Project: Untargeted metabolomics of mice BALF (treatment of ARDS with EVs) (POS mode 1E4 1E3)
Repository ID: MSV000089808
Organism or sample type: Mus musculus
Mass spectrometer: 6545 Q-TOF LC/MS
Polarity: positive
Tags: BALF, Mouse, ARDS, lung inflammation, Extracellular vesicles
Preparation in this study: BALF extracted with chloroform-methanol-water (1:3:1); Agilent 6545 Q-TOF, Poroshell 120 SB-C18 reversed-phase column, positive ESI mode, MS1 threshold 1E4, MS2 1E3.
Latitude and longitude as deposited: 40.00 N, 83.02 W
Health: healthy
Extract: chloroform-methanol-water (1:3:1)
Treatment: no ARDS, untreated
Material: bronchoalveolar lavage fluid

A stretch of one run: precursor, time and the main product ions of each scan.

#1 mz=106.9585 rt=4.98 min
MZ;Int.
59.006;48
74.931;999
75.004;62
77.018;435
87.946;85
88.954;191
88.994;19
89.016;345
97.957;68
105.013;52
106.956;244

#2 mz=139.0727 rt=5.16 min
MZ;Int.
68.980;50
70.981;30
74.931;999
75.001;93
76.927;31
77.017;230
80.947;34
84.956;49
88.952;51
89.020;133
90.994;188
107.028;93
116.931;74
118.920;74
120.924;53
120.951;88
121.006;60
121.041;31

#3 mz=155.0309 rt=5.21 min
MZ;Int.
84.960;48
85.100;62
90.902;100
90.981;45
95.007;85
95.030;10
122.930;540
123.003;999
123.071;11
124.005;39
124.967;34
127.937;79
136.910;25
136.932;528
138.902;99
155.031;791

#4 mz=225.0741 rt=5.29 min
MZ;Int.
56.967;258
84.959;987
85.963;252
96.937;189
102.950;234
105.069;300
115.008;234
121.062;214
153.916;360
156.954;300
160.940;644
161.019;284
162.922;641
178.904;249
192.939;999
192.975;238
193.038;469
225.073;431

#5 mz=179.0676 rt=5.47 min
MZ;Int.
58.066;503
60.951;550
84.959;999
88.979;206
100.038;589
100.931;410
101.006;417
102.997;414
105.019;227
116.932;249
117.032;641
119.004;478
122.966;319
131.009;801
132.902;341
143.038;481
147.001;454
147.036;158

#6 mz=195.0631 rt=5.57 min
MZ;Int.
60.079;226
70.066;32
74.058;82
78.927;187
78.945;46
84.960;999
89.061;88
116.932;115
119.010;54
125.905;131
135.101;71
136.050;121
146.060;85
158.923;48
162.938;160
176.903;104
177.037;98
178.147;32

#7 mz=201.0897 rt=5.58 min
MZ;Int.
84.959;62
102.971;34
104.941;37
118.920;33
136.932;680
166.944;150
168.853;75
168.958;982
169.011;32
182.937;323
184.921;241
184.960;18
192.925;65
201.090;999

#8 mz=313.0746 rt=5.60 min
MZ;Int.
145.016;64
158.909;15
162.058;25
187.029;31
189.045;121
198.989;21
210.854;22
231.052;38
233.069;543
248.908;19
262.902;13
266.868;16
267.875;27
276.866;25
277.097;999
277.296;10
278.096;34
294.931;29

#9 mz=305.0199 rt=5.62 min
MZ;Int.
54.985;94
82.979;64
84.997;87
98.977;53
122.976;63
150.970;275
150.995;59
152.948;79
152.982;71
155.002;120
169.019;428
197.013;999
215.023;268
224.910;87
232.838;63
240.912;57
254.926;55
287.129;848

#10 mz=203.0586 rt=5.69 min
MZ;Int.
56.965;67
84.960;180
111.008;49
122.968;72
128.988;123
134.944;103
136.984;240
138.963;41
139.024;60
148.961;44
152.980;999
154.983;96
166.996;228
170.989;114
171.007;109
171.063;83
185.060;80
203.059;118

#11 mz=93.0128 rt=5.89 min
MZ;Int.
60.951;9
60.985;51
68.984;62
74.931;8
75.002;135
84.959;92
90.998;10
93.013;999

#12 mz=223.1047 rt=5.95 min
MZ;Int.
70.064;384
83.020;767
84.960;999
105.048;629
117.932;509
130.887;626
136.073;659
140.927;367
146.959;358
160.912;519
161.035;447
162.906;703
172.932;350
172.958;655
190.906;424
190.976;694
204.952;736
223.104;931

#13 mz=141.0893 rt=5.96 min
MZ;Int.
63.928;135
76.927;999
90.982;149
92.995;168
109.024;148
136.927;250
141.088;374

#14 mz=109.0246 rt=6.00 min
MZ;Int.
56.989;27
58.954;358
59.007;343
76.928;999
76.972;12
76.998;499
79.012;603
79.056;24
81.069;278
90.902;66
90.949;61
90.978;201
94.041;150
107.070;18

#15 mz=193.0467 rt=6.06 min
MZ;Int.
58.066;678
68.982;285
84.959;999
100.986;365
103.997;314
112.966;310
114.988;125
116.931;210
131.010;135
134.968;197
139.004;314
147.060;750
160.980;207
172.939;244
174.991;193
175.015;249
175.150;165
193.044;391

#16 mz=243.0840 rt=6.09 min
MZ;Int.
84.960;560
126.954;102
136.987;86
143.072;87
162.980;174
171.031;126
174.950;138
178.897;185
178.917;113
192.939;222
197.012;110
205.984;184
206.905;149
206.951;91
210.907;202
210.938;83
224.907;106
243.084;999

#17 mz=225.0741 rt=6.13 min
MZ;Int.
84.959;719
88.952;358
111.006;287
124.987;308
136.923;491
151.016;247
156.924;474
156.958;228
160.940;213
172.931;96
174.867;201
178.951;368
188.925;167
192.859;55
192.938;999
196.985;353
206.825;81
225.072;236

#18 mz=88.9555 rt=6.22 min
MZ;Int.
57.072;64
60.949;50
60.973;50
60.987;331
61.016;10
61.994;43
65.979;92
84.959;26
86.954;74
88.953;999

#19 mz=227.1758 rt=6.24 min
MZ;Int.
68.982;31
84.959;207
114.093;999
126.051;53
136.930;24
140.953;29
151.921;67
158.911;48
163.904;27
164.963;23
166.936;41
176.986;28
177.031;39
188.927;28
194.861;35
194.934;105
195.933;29
204.946;29

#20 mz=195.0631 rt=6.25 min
MZ;Int.
80.048;106
84.960;999
84.994;13
112.989;67
116.931;36
119.011;160
130.945;153
133.007;61
147.025;57
148.960;158
150.010;27
153.932;29
162.956;150
174.973;27
176.894;30
176.962;66
177.033;128

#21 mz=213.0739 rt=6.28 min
MZ;Int.
74.931;25
84.959;89
133.006;55
152.931;75
180.918;51
180.947;170
181.024;34
181.883;116
181.945;91
181.976;7
187.901;13
194.874;95
194.937;123
195.040;37
213.075;999

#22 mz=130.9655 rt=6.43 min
MZ;Int.
84.960;999
84.994;17
95.966;27
102.943;18
102.997;121
109.031;32
130.966;388

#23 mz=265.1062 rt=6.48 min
MZ;Int.
74.930;328
80.949;123
81.958;129
84.960;443
121.067;283
132.101;289
144.982;127
158.995;201
170.929;434
175.021;312
196.898;225
200.806;160
209.078;288
214.914;146
214.941;253
218.962;179
219.098;132
265.104;999

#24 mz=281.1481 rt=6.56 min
MZ;Int.
59.065;86
83.087;110
84.960;71
90.976;92
122.973;66
136.933;67
198.931;160
212.949;374
216.939;265
226.963;85
227.878;77
230.911;126
230.954;373
236.929;85
244.959;117
263.087;68
263.859;95
281.147;999

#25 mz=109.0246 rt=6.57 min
MZ;Int.
69.954;87
76.928;140
76.997;100
79.012;223
84.960;71
90.981;87
91.942;20
92.985;47
100.015;62
100.037;8
101.010;39
107.007;67
109.025;999

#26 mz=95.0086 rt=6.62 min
MZ;Int.
60.984;8
75.000;16
76.929;114
76.996;86
80.976;140
92.994;50
95.009;999

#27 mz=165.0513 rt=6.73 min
MZ;Int.
56.942;486
86.953;352
88.970;999
88.996;124
100.934;205
100.990;121
102.970;190
103.014;166
110.988;128
116.992;134
117.031;380
119.007;141
121.942;200
132.903;539
132.988;222
146.959;198
147.039;173
165.053;188

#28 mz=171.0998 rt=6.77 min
MZ;Int.
55.054;62
74.930;291
78.986;90
90.996;104
104.959;61
105.010;99
108.938;152
116.932;213
120.953;333
121.006;785
122.970;999
133.027;182
134.941;90
136.027;76
138.924;89
138.963;292
142.957;128
152.981;463

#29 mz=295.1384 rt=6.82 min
MZ;Int.
84.043;76
88.022;230
120.081;266
124.993;59
130.051;57
145.992;54
162.041;999
166.087;395
167.040;55
212.949;56
224.917;54
226.902;62
230.956;61
231.976;54
244.863;58
244.972;123
258.871;70
276.902;54

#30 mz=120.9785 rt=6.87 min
MZ;Int.
59.927;13
60.949;18
61.041;92
70.981;14
74.929;29
84.960;577
87.944;68
88.953;999
89.016;40
89.083;31
90.993;90
91.033;69
93.014;412
102.971;310
103.008;108
103.037;51

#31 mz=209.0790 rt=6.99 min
MZ;Int.
55.054;675
88.972;195
100.956;291
116.932;195
130.963;471
132.966;281
133.001;581
134.879;387
147.019;506
156.955;170
162.977;300
164.916;115
172.935;116
172.953;597
176.963;999
191.033;323
199.969;71
209.079;526

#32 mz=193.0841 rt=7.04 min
MZ;Int.
56.966;220
61.040;178
84.960;887
84.978;111
101.000;591
101.047;20
104.991;80
121.017;227
127.011;117
128.965;276
131.007;999
131.065;23
145.027;34
146.961;177
161.026;637
174.953;230
193.081;71

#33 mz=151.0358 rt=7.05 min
MZ;Int.
68.962;70
68.980;94
73.939;121
76.927;88
84.959;126
86.956;356
88.952;90
88.998;247
93.002;140
100.968;116
102.969;102
103.014;999
107.931;85
116.931;64
119.012;130
121.009;113
133.026;342
151.036;105

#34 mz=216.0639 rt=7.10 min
MZ;Int.
55.934;97
136.930;125
141.917;443
144.032;95
150.969;390
152.975;311
153.920;190
154.916;206
172.900;496
176.021;810
176.094;18
183.964;185
184.879;299
184.893;117
216.065;999

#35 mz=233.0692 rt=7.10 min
MZ;Int.
70.981;241
83.021;97
84.964;200
96.082;99
96.993;180
107.087;89
123.010;117
125.028;108
129.022;716
136.930;222
158.014;131
168.930;112
182.896;111
186.889;134
187.064;999
200.967;93
214.937;103
233.071;217

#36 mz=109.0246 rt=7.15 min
MZ;Int.
56.964;100
58.952;45
59.009;110
68.050;85
68.089;6
73.063;112
76.928;308
76.975;7
79.012;305
79.038;14
84.959;58
88.967;52
90.982;12
101.007;85
109.024;999

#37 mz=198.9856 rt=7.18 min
MZ;Int.
82.071;149
84.960;999
117.034;96
119.965;71
120.953;177
134.941;176
136.985;386
137.030;97
146.962;70
148.948;72
150.963;145
152.901;86
158.934;193
160.908;102
162.895;87
166.959;396
167.039;71
180.971;148

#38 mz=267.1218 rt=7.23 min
MZ;Int.
55.018;60
83.022;49
84.960;59
134.943;40
153.018;40
158.136;43
170.846;53
177.019;61
179.101;114
187.060;79
202.894;41
203.102;41
209.078;400
211.900;70
216.816;48
216.943;149
220.884;141
267.121;999

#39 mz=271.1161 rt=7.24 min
MZ;Int.
81.032;285
83.087;518
98.987;725
144.093;449
174.992;564
175.026;602
178.890;291
178.915;396
200.896;305
206.881;999
206.904;487
220.925;453
227.908;690
234.939;389
235.061;383
236.895;331
239.072;588
252.910;565

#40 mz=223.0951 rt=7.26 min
MZ;Int.
56.965;317
83.007;482
84.957;736
122.968;321
128.943;419
134.969;198
147.927;237
158.954;339
160.904;366
160.953;191
172.935;299
172.958;200
174.875;223
176.901;205
190.941;307
205.085;381
212.946;280
223.094;999

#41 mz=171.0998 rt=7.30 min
MZ;Int.
61.039;98
70.980;234
104.960;281
104.980;27
106.990;374
107.030;24
108.939;168
109.033;577
109.070;41
111.079;185
119.119;23
120.952;389
121.005;643
122.967;649
134.942;173
135.017;80
138.963;999
171.099;478

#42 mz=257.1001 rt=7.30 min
MZ;Int.
56.049;163
136.927;31
148.859;48
174.929;68
178.909;35
178.950;149
178.978;19
179.192;33
206.883;86
210.855;126
220.873;68
220.960;120
224.988;45
239.014;102
239.073;38
257.101;999

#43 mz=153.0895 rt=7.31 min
MZ;Int.
74.931;125
75.002;74
84.961;104
84.995;63
88.953;999
90.993;470
92.900;148
93.012;127
93.069;157
102.940;159
102.997;78
105.012;102
120.954;164
121.004;305
122.969;453
135.026;179
148.960;90
153.088;92

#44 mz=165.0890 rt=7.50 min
MZ;Int.
56.942;496
69.984;194
73.001;130
78.982;126
84.963;191
86.953;220
88.913;379
88.968;999
100.934;312
103.014;429
116.992;153
117.030;498
121.946;237
132.903;161
132.955;183
133.025;286
133.910;205
145.066;128

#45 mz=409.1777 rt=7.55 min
MZ;Int.
164.069;57
207.011;61
218.889;115
233.072;114
259.081;72
262.038;66
276.018;54
300.077;104
303.131;66
323.887;64
330.782;109
351.848;99
363.075;81
365.147;151
370.879;54
373.124;117
391.944;80
409.182;999

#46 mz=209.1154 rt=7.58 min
MZ;Int.
74.929;444
83.083;487
84.960;634
94.064;107
100.955;96
121.037;651
128.942;720
128.962;155
130.948;233
154.990;273
170.909;705
172.935;692
176.958;419
177.008;285
190.939;812
190.969;601
200.885;366
209.114;999

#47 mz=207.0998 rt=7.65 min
MZ;Int.
56.963;124
84.960;999
90.903;312
109.078;299
118.085;255
122.947;165
124.909;575
126.961;350
144.957;188
145.029;167
162.897;180
170.954;155
170.985;257
174.969;379
179.894;430
188.944;123
197.887;543
207.102;310

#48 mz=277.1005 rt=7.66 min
MZ;Int.
61.995;18
180.942;42
216.872;39
222.955;45
229.990;68
244.895;105
244.917;186
244.947;77
245.025;11
245.053;29
245.896;26
249.885;33
258.897;25
258.924;22
258.990;27
259.025;11
259.083;23
277.103;999

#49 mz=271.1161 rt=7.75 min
MZ;Int.
58.960;193
83.009;317
93.032;356
123.040;489
130.084;289
133.068;690
162.889;362
167.036;999
172.888;194
172.917;307
185.044;467
188.913;519
197.080;273
200.900;213
202.915;460
206.884;274
220.925;296
252.911;532

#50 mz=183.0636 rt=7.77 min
MZ;Int.
74.930;174
84.959;636
90.899;148
118.921;293
118.964;447
119.012;257
120.979;128
132.956;161
132.979;179
133.026;487
136.931;999
136.976;211
138.911;205
141.915;238
147.041;255
147.079;153
165.038;252
183.062;132

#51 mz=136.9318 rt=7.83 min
MZ;Int.
58.963;85
81.071;70
84.962;16
88.997;24
93.909;7
98.983;44
102.946;32
119.012;203
119.060;16
119.124;8
127.988;94
134.940;71
136.932;999

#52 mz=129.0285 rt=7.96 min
MZ;Int.
83.004;17
84.960;77
85.027;23
86.965;7
97.004;90
98.983;44
99.004;7
100.932;109
109.024;74
110.950;28
111.009;55
112.945;46
115.017;33
129.030;999

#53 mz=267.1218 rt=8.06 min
MZ;Int.
136.931;321
147.105;539
152.983;546
170.939;413
175.109;219
195.033;274
198.918;414
203.907;376
206.909;377
207.037;318
216.937;999
220.884;415
230.909;248
234.912;251
245.157;407
249.105;216
252.899;185
267.120;673

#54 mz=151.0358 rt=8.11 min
MZ;Int.
59.050;121
62.981;55
67.053;123
68.982;86
73.003;121
74.934;70
84.960;581
86.956;308
88.999;376
90.979;128
93.000;170
93.011;233
103.014;999
118.974;94
119.011;103
120.923;83
121.014;73
133.024;361

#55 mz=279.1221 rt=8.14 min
MZ;Int.
84.962;71
88.951;236
91.055;81
103.014;175
147.020;142
170.949;179
178.899;75
191.103;216
196.898;132
214.942;353
216.860;147
216.940;229
226.902;249
226.996;86
242.948;216
242.981;273
260.956;69
279.122;999

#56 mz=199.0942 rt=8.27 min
MZ;Int.
58.066;159
84.960;999
85.025;207
120.953;509
122.967;122
123.079;227
134.912;152
135.020;206
137.032;138
150.965;242
152.905;290
154.998;132
166.960;222
168.981;192
168.997;166
180.971;209
181.007;215
199.095;719

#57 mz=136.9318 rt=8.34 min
MZ;Int.
92.963;62
103.008;31
104.991;47
106.944;16
109.060;18
119.010;109
136.931;999

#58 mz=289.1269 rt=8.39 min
MZ;Int.
61.038;40
83.048;15
90.974;16
187.914;51
206.930;30
217.109;147
220.883;58
225.015;45
225.093;10
226.148;9
238.928;26
261.101;111
261.138;9
289.127;999

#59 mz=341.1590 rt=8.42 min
MZ;Int.
69.071;81
84.081;75
84.912;63
177.153;141
189.042;58
195.094;68
197.078;145
243.045;84
256.883;57
261.843;132
268.839;81
271.902;136
278.832;83
294.919;91
295.118;76
295.185;71
323.144;121
341.156;999

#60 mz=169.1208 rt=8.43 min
MZ;Int.
81.069;100
84.958;129
88.998;287
98.059;109
101.007;37
108.970;85
118.922;528
119.010;748
119.943;177
122.942;144
124.073;50
124.965;59
132.952;246
133.025;169
133.098;49
136.932;999
138.831;53
169.119;109
